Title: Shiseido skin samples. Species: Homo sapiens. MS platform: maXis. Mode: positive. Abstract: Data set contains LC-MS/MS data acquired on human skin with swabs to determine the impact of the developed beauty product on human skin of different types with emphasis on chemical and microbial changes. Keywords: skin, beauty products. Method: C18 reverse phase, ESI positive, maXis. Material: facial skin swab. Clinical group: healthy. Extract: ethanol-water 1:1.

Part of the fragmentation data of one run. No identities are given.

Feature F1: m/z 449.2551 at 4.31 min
(449.2560,999), (447.2327,872), (429.2373,312), (419.1969,331), (391.2424,299), (352.1413,391), (329.6827,509), (308.1603,385), (262.0623,487), (183.1036,312).

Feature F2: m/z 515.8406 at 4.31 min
(514.2897,425), (507.5008,999), (498.5067,553), (386.4776,361), (199.0916,340), (177.1100,475), (147.1010,771), (133.0862,344), (117.0898,643), (103.0756,620).

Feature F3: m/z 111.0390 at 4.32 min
(109.0408,999), (79.0178,826).

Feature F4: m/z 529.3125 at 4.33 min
(529.3068,999), (521.5339,161), (519.5140,239), (509.0107,225), (507.5128,320), (424.4775,196), (147.1000,255), (133.0862,271), (103.0766,207), (89.0607,255).

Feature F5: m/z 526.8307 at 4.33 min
(524.3445,587), (450.2462,479), (367.2588,385), (309.2048,378), (303.7925,388), (175.1209,452), (133.0826,452), (129.0725,462), (117.0935,580), (103.0755,999).

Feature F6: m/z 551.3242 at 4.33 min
(551.3210,999), (549.3336,256), (549.2407,78), (548.8535,107), (538.5092,73), (526.9811,107), (249.1219,74), (221.1354,74), (133.0835,82), (103.0764,83).

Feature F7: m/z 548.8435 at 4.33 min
(548.8505,999), (547.2803,770), (546.3843,635), (527.0012,951), (508.9807,592), (249.1698,657), (243.1231,808), (235.1515,649), (133.0860,610), (104.0854,623).

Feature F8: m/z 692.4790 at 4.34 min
(692.4786,999), (689.3215,144), (657.5744,153), (597.4075,149), (547.9861,177), (352.9941,162), (192.1281,189), (185.1166,144), (179.0700,157), (103.0728,184).

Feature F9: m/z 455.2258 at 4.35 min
(453.2084,717), (423.1644,552), (395.9007,521), (394.8500,547), (363.1505,999), (351.3628,744), (349.0925,510), (246.9117,537), (243.0945,579), (85.0653,500).

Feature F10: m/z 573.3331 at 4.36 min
(573.3312,999), (571.3608,166), (571.3350,125), (570.8607,267), (255.1286,96), (239.1391,132), (222.1433,75), (147.0994,161), (133.0907,72), (103.0730,125).

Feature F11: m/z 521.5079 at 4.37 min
(519.3328,435), (519.2871,623), (516.4905,358), (507.4938,999), (498.5020,573), (453.9474,514), (426.6630,308), (327.2091,297), (277.9328,333), (175.9903,313).

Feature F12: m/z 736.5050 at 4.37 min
(736.5053,999), (734.4960,118), (733.4066,112), (696.4135,101), (530.9943,93), (511.9857,108), (491.3061,92), (276.1801,92), (201.1274,148), (147.1023,103).

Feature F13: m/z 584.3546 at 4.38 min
(581.2931,417), (561.5413,327), (516.1276,347), (365.9684,291), (364.8699,339), (161.1216,409), (133.0862,518), (117.0901,523), (103.0731,999), (101.0596,347).

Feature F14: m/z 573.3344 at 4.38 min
(573.3307,999), (571.3346,155), (435.7367,153), (417.4023,170), (353.2087,140), (329.1824,147), (245.0346,155), (181.0510,147), (131.1107,192), (103.0756,230).

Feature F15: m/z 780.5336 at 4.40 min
(780.5299,999), (626.7520,144), (566.2961,145), (487.8139,137), (449.1680,139), (435.1385,148), (352.2296,175), (185.1364,214), (143.0726,167), (103.0707,167).

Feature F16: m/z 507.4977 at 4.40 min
(507.4951,999), (505.3434,181), (498.4940,258), (480.9873,137), (441.3253,129), (438.2378,128), (395.0976,121), (273.8625,149), (259.0884,129), (211.1356,120).

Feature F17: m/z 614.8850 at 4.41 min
(614.8790,579), (612.2325,333), (601.3359,293), (487.0642,308), (248.1093,302), (209.1356,291), (177.1166,463), (124.0773,375), (103.0757,999), (89.0618,406).

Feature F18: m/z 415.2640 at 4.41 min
(413.2648,704), (381.7696,500), (341.1970,454), (205.1459,438), (177.1403,434), (133.0842,823), (117.0912,692), (103.0736,999), (89.0619,491), (87.0455,434).

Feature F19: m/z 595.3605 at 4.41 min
(593.3355,999), (573.6636,489), (509.8864,425), (389.2254,401), (372.1836,389), (264.8456,393), (165.0528,558), (161.1191,810), (133.0858,590), (103.0791,898).

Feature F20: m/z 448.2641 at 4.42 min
(448.2637,999), (446.2888,158), (445.7570,207), (445.2515,84), (297.1253,97), (253.1477,101), (224.1356,124), (147.1004,210), (117.0917,75), (103.0751,244).

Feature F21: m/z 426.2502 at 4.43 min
(426.2505,999), (419.2230,225), (384.9566,268), (384.1743,221), (368.8745,247), (253.1527,265), (180.1121,225), (147.1012,294), (145.1006,227), (133.0858,231).

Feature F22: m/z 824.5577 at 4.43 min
(824.5519,999), (724.8210,237), (609.3198,235), (579.9474,318), (506.0158,233), (427.2918,224), (409.2544,226), (217.0808,230), (179.1055,252), (133.0834,222).

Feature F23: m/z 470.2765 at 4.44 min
(470.2764,999), (468.2703,95), (467.7726,287), (467.2744,96), (302.1851,63), (177.1108,70), (161.1165,73), (133.0876,81), (117.0926,205), (103.0756,251).

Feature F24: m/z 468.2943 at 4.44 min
(246.1419,200), (224.1316,228), (223.1511,172), (205.1409,235), (187.1102,210), (148.1098,204), (147.1014,498), (133.0845,576), (117.0909,245), (103.0758,999).

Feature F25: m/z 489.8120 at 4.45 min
(431.2679,150), (378.2086,188), (205.1483,205), (191.1287,155), (177.1146,279), (147.1027,587), (133.0882,390), (129.0933,168), (117.0922,569), (103.0765,999).

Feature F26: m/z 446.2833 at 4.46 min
(367.0495,589), (337.8934,480), (230.1027,468), (223.1918,496), (147.1022,558), (131.1046,538), (117.0937,983), (103.0777,621), (91.0748,425), (89.0589,999).

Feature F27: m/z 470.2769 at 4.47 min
(470.2790,999), (468.2910,190), (467.7775,179), (452.8800,130), (191.1286,152), (158.0959,153), (147.1049,178), (147.0197,143), (133.0864,286), (103.0739,209).

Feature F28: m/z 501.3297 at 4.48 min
(499.8011,142), (499.2968,210), (498.9946,158), (205.1419,210), (177.1115,430), (147.1015,573), (133.0852,784), (117.0910,419), (103.0747,999), (89.0598,157).

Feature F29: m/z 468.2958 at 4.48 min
(459.4822,274), (425.9738,271), (404.8336,254), (387.2346,271), (296.9493,303), (221.1504,252), (177.1127,264), (162.1035,308), (147.1017,718), (133.0868,999).

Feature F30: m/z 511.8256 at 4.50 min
(511.8208,184), (509.3141,249), (507.4907,191), (498.4924,196), (451.4940,208), (161.1148,283), (147.1032,204), (131.1046,344), (104.0779,160), (103.0764,999).

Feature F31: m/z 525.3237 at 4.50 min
(221.1420,206), (205.1431,177), (177.1139,295), (161.1154,349), (158.0935,180), (147.1033,440), (133.0861,738), (118.0924,225), (117.0899,469), (103.0768,999).

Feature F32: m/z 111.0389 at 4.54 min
(106.0325,999), (99.0149,656), (88.0679,108).

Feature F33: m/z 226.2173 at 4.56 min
(226.2155,999), (209.9529,73), (202.1012,86), (193.1027,127), (189.0839,114), (150.0569,142), (123.1147,65).

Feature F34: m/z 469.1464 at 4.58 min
(469.1485,999), (466.2643,56), (424.3813,49), (177.1129,63), (175.1200,52), (148.1007,85), (133.0867,107), (117.0885,79), (103.0728,52), (90.0642,46).

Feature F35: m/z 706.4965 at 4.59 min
(706.4996,999), (554.9567,145), (366.0479,132), (330.0842,126), (179.1232,132), (161.1172,237), (147.1027,129), (133.0845,274), (117.0944,183), (103.0754,453).

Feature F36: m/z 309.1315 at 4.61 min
(309.1300,999), (307.1882,152), (307.1523,115), (291.1283,79), (260.9164,72), (258.8560,66), (251.9045,72), (248.1113,74), (221.0307,69), (193.0804,65).

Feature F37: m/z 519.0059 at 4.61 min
(517.3184,243), (507.9998,205), (507.5023,999), (498.4918,289), (442.4937,142), (177.1105,137), (147.1011,176), (133.0853,162), (103.0767,294), (99.0845,150).

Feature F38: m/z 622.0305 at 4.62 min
(622.0264,999), (618.4312,72), (540.0017,118), (448.1584,67), (331.9517,67), (317.8771,65), (269.9352,112), (267.9437,60), (199.1230,71), (103.0762,110).

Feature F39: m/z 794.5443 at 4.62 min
(794.5447,999), (593.7596,67), (206.1434,51), (179.1274,54), (170.0539,60), (117.0880,70), (107.0877,54), (105.0948,58), (103.0757,105), (98.0651,51).

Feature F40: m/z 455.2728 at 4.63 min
(455.2719,999), (452.7586,168), (452.2675,154), (231.1355,91), (191.1277,108), (161.1186,205), (147.1022,140), (117.0924,118), (103.0761,410), (89.0584,125).

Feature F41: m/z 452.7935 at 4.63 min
(451.2724,151), (451.2332,210), (223.1542,183), (209.1300,216), (205.1411,201), (191.1280,264), (177.1139,191), (133.0875,355), (127.0780,145), (103.0755,999).

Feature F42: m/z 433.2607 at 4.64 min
(433.2577,999), (431.2501,128), (417.2607,86), (365.2890,92), (253.1625,121), (158.0923,89), (147.1009,107), (133.0845,151), (118.0947,98), (103.0768,110).

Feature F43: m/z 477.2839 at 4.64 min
(477.2868,999), (475.3102,76), (475.2754,80), (474.7904,102), (474.2804,97), (329.1978,65), (177.1125,57), (147.1022,164), (117.0908,89), (103.0754,211).

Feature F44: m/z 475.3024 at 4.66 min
(465.9936,166), (235.1491,253), (205.1395,179), (191.1279,419), (161.1126,197), (147.1024,209), (133.0864,648), (129.0895,227), (117.0912,606), (103.0759,999).

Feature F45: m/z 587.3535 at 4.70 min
(587.3501,999), (585.3722,138), (584.8719,170), (584.3423,75), (177.1128,76), (147.1020,144), (133.0875,94), (117.0910,52), (103.0764,161), (87.0450,38).

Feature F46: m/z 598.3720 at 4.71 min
(596.3245,161), (253.1602,161), (191.1258,137), (177.1120,239), (161.1179,401), (148.1062,152), (147.1004,565), (133.0851,544), (117.0911,430), (103.0758,999).

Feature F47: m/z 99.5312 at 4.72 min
(97.0303,535), (97.0067,315), (88.0234,999).

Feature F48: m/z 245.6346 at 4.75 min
(234.2770,889), (232.1294,719), (223.7662,906), (223.2503,957), (209.9617,906), (204.0009,999), (196.9829,830), (176.9598,694), (172.9822,694), (98.9777,787).

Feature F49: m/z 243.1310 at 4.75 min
(239.8550,661), (234.1317,999), (231.9917,378), (230.9836,391), (214.1022,594), (208.9518,446), (194.9642,486), (188.9769,641), (143.0003,432), (89.0587,716).

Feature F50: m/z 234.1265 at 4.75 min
(234.1257,999), (232.1219,682), (223.1226,379), (217.1046,393), (216.0123,346), (214.1163,502), (206.9880,331), (206.1503,507), (176.1012,620), (135.0036,450).

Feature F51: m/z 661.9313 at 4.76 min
(357.2445,324), (311.2076,326), (288.1441,338), (191.1314,365), (175.1341,315), (161.1177,576), (147.0997,691), (133.0887,741), (117.0906,999), (103.0746,684).

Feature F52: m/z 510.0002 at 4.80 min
(507.9374,392), (507.4977,913), (498.4879,999), (435.2274,533), (416.3361,431), (395.4773,419), (358.0871,548), (304.1373,435), (247.9341,384), (177.1110,470).

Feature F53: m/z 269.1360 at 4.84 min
(269.1348,999), (253.1573,58), (237.0988,21), (232.1343,57), (229.0315,51), (216.9473,74), (213.0979,57), (207.1125,104), (170.9246,45), (151.0569,113).

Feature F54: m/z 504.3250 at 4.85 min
(504.3216,186), (205.1437,150), (191.1297,164), (187.1128,178), (177.1145,131), (161.1177,274), (147.1037,459), (133.0872,184), (117.0888,441), (103.0752,999).

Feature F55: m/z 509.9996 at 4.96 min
(507.8977,368), (507.4979,999), (506.8054,428), (498.4939,585), (317.9994,385), (175.1376,475), (134.0862,360), (133.0846,578), (95.0132,375), (87.0462,400).

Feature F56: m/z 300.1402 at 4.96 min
(300.1411,999), (298.2451,252), (282.1265,185), (266.9377,296), (259.1432,162), (255.1557,166), (249.0652,311), (245.8689,180), (189.1082,225), (185.0026,180).

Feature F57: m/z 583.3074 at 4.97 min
(583.3142,999), (581.3348,285), (530.7818,283), (466.4400,163), (462.3604,131), (396.8804,159), (381.1820,145), (356.9789,136), (178.1153,176), (175.0975,159).

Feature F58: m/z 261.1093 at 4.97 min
(261.1112,999), (250.0281,36), (244.1130,165), (243.0223,189), (230.9316,200), (227.1625,189), (218.0712,256), (217.0376,145), (189.0422,113).

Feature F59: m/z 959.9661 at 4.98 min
(959.9672,999), (957.9869,262), (869.4076,140), (849.8604,117), (759.8029,101), (498.4935,105), (473.2446,102), (470.9404,104), (401.1087,134), (119.0879,112).

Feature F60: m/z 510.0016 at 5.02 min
(508.3264,254), (508.0079,242), (507.4984,999), (498.4920,640), (411.9388,227), (177.1101,311), (165.1020,256), (133.0853,272), (117.0900,254), (103.0755,574).

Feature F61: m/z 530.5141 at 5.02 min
(519.0010,508), (507.5048,664), (498.4937,621), (463.2731,553), (398.3462,368), (395.4755,403), (241.1528,436), (207.0404,378), (133.0868,814), (103.0736,999).

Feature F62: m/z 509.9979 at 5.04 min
(507.4963,533), (221.1393,248), (209.1303,173), (203.0630,173), (191.1286,373), (177.1122,676), (147.1022,643), (133.0859,622), (103.0746,999), (89.0602,179).

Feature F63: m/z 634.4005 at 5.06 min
(601.3727,101), (191.1283,154), (177.1108,352), (161.1167,322), (147.1013,521), (133.0850,409), (131.1074,108), (117.0902,615), (103.0745,999), (89.0593,151).

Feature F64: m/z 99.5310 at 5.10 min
(90.1072,320), (88.0238,999).

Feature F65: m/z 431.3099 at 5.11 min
(431.3093,50), (389.1978,31), (317.1694,32), (299.2719,35), (298.2741,194), (255.2521,154), (254.2483,999), (181.0468,31), (147.1012,38), (117.0874,44).

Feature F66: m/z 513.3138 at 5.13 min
(513.3136,999), (511.3311,175), (510.8422,112), (510.3098,87), (507.5013,135), (224.1333,109), (177.1162,90), (151.0883,85), (117.0909,179), (103.0773,110).

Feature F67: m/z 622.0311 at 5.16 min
(622.0293,999), (620.3080,67), (495.9996,73), (413.9747,59), (269.9368,59), (227.1365,67), (208.1049,65), (147.1048,83), (133.1135,74), (103.0782,71).

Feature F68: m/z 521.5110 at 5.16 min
(507.9911,589), (507.4963,999), (498.5010,459), (489.5479,451), (352.8114,451), (319.9330,518), (184.1210,451), (177.1188,548), (173.1149,477), (133.0862,485).

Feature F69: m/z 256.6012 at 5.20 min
(254.0979,999), (245.0967,730), (236.0894,588), (203.0262,135), (178.0574,265), (173.0140,159), (165.0607,137), (154.9994,223), (143.0052,188), (135.0786,454).

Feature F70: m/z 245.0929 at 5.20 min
(245.0924,818), (236.0885,370), (228.0966,304), (224.1032,273), (203.0264,328), (178.0527,278), (169.0535,999), (158.9980,354), (155.0338,370), (135.0803,383).

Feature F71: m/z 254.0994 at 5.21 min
(254.0985,982), (246.2032,205), (245.0919,999), (236.0859,179), (235.9485,269), (234.9505,199), (234.9208,169), (227.0783,199), (135.0799,293), (85.1015,198).

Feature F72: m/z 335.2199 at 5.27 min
(335.2202,999), (332.2206,47), (310.9238,51), (307.1482,75), (290.1432,48), (264.2006,72), (253.1373,55), (249.1051,42), (244.8678,67), (123.1200,55).

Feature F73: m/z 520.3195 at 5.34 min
(520.3226,999), (518.3124,71), (517.8342,126), (517.3066,99), (507.5047,77), (498.4907,72), (147.1015,68), (129.0898,74), (117.0895,104), (103.0754,160).

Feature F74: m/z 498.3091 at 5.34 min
(498.3095,999), (496.3050,92), (495.7937,136), (495.3009,120), (175.1359,79), (161.1164,198), (147.1005,108), (133.0851,190), (117.0906,321), (103.0748,384).

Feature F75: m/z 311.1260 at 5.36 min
(311.1263,999), (307.1516,50), (235.2106,54), (211.1524,40), (207.1399,43), (144.9348,52), (142.9371,164), (109.1002,44), (109.0643,49), (99.9890,49).

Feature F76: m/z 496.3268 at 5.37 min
(496.3301,388), (323.2250,216), (191.1280,342), (161.1144,221), (147.1060,322), (133.0851,232), (131.0883,251), (117.0914,551), (103.0760,999), (89.0604,491).

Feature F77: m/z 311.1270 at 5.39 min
(311.1282,999), (309.2967,108), (292.2743,54), (285.0607,61), (267.0878,61), (263.0816,60), (233.0708,75), (149.0645,45), (142.9368,198), (141.0912,75).

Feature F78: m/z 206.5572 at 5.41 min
(197.0114,102), (195.1788,32), (195.1100,35), (195.0501,156), (188.9806,35), (179.0016,88), (160.9927,69), (106.0371,44), (105.0330,999).

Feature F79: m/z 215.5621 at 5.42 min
(197.0092,173), (195.9003,44), (195.0497,321), (186.0474,194), (180.0004,69), (178.9989,372), (161.9916,136), (149.0708,94), (105.0342,999).

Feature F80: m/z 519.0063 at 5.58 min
(517.3173,284), (507.4989,999), (498.9957,239), (498.4868,407), (191.1341,230), (147.1013,460), (117.0901,590), (103.0751,380), (89.0587,403), (87.0797,175).

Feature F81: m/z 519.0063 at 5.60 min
(517.2993,198), (507.4969,767), (498.4956,398), (184.0730,999), (161.1203,208), (147.1009,421), (133.0857,449), (117.0886,425), (103.0741,569), (89.0582,207).

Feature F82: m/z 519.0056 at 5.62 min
(517.3230,394), (511.0055,326), (507.9872,285), (507.5005,999), (488.2282,216), (451.5037,237), (248.7172,205), (184.0742,380), (133.0849,340), (103.0728,350).

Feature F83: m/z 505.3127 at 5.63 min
(505.3190,999), (503.3320,466), (503.2701,404), (435.8354,209), (389.3843,195), (299.8984,228), (161.1159,260), (133.0856,250), (131.1044,266), (117.0913,376).

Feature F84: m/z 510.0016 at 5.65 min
(509.9961,214), (508.3047,429), (507.8045,292), (507.5002,999), (499.0068,210), (451.4860,185), (267.1785,184), (191.1263,239), (151.0609,197), (103.0713,184).

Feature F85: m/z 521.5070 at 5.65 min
(519.5191,201), (519.3340,190), (516.5046,262), (508.0049,220), (507.5031,999), (498.4971,651), (493.4935,195), (479.7362,213), (395.4781,198), (131.1104,290).

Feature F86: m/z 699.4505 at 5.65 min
(697.4095,600), (696.2202,377), (525.1315,343), (469.5481,319), (260.1607,330), (161.1181,330), (147.0992,367), (117.0936,781), (103.0766,999), (89.0623,330).

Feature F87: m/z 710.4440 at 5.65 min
(710.4454,999), (708.4633,216), (707.9600,265), (707.4209,106), (707.3723,71), (626.7339,88), (253.1627,69), (161.1129,94), (147.1029,134), (117.0929,107).

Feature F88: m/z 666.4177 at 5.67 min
(666.4136,999), (664.4182,163), (663.9383,154), (493.3064,46), (221.1363,66), (214.1235,45), (133.0836,74), (131.1099,79), (117.0874,111), (103.0768,57).

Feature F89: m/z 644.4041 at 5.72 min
(644.3993,999), (642.4313,105), (641.9158,220), (525.3074,56), (350.8562,54), (175.1351,71), (173.1395,66), (161.1162,58), (117.0911,60), (103.0752,78).

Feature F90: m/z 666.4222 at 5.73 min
(666.4141,999), (664.4817,177), (664.4246,177), (663.4050,211), (527.7437,220), (359.0059,204), (271.0751,193), (161.1106,232), (117.0898,192), (81.0724,167).

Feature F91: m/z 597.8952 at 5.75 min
(597.8975,999), (596.2986,326), (595.3049,353), (191.1277,381), (177.1104,358), (165.1114,389), (161.1212,419), (131.1045,393), (117.0911,713), (103.0751,584).

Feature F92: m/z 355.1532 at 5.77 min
(355.1519,999), (353.2798,34), (353.2281,35), (353.1896,37), (275.2041,47), (253.2134,25), (253.1413,26), (214.0430,28), (202.1102,34), (142.9377,142).

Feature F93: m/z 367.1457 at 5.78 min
(367.1457,999), (365.2392,511), (349.1278,66), (305.1990,156), (287.1886,299), (279.1842,89), (261.1758,60), (243.1600,63), (241.1497,69), (225.1512,61).

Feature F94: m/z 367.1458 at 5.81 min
(367.1447,999), (305.2003,72), (287.1915,306), (279.1830,70), (269.1832,128), (262.1750,55), (261.1745,131), (243.1599,95), (241.1445,143), (98.9775,58).

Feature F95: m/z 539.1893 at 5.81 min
(539.1924,999), (537.3773,92), (493.4540,75), (408.3363,71), (401.2251,72), (382.6514,71), (343.2087,83), (147.1006,107), (129.0946,70), (103.0751,92).

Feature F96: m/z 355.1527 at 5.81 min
(355.1534,999), (353.2866,55), (342.2298,51), (337.0883,51), (275.1864,66), (275.1456,69), (205.1255,76), (142.9351,57), (111.0782,63), (97.0967,63).

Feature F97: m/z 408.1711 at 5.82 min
(385.1586,761), (370.8954,190), (367.1747,156), (367.1404,999), (293.1690,162), (282.0287,191), (259.0824,270), (243.1583,151), (179.0722,151), (156.0736,151).

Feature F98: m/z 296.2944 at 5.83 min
(296.2932,999), (282.8895,106), (276.8970,80), (256.1084,73), (254.2799,49), (234.8918,63), (165.0858,57), (129.0877,71), (127.1486,91), (111.1161,82).

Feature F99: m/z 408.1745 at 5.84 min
(391.2023,279), (386.1644,431), (385.1554,999), (367.1466,946), (336.7444,339), (287.1898,752), (265.1435,281), (230.9829,260), (179.0674,255), (167.1162,281).

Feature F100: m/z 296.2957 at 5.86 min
(296.2982,999), (266.9523,137), (261.2130,81), (251.1627,110), (230.9332,144), (230.8746,129), (182.0535,25), (97.1014,121).
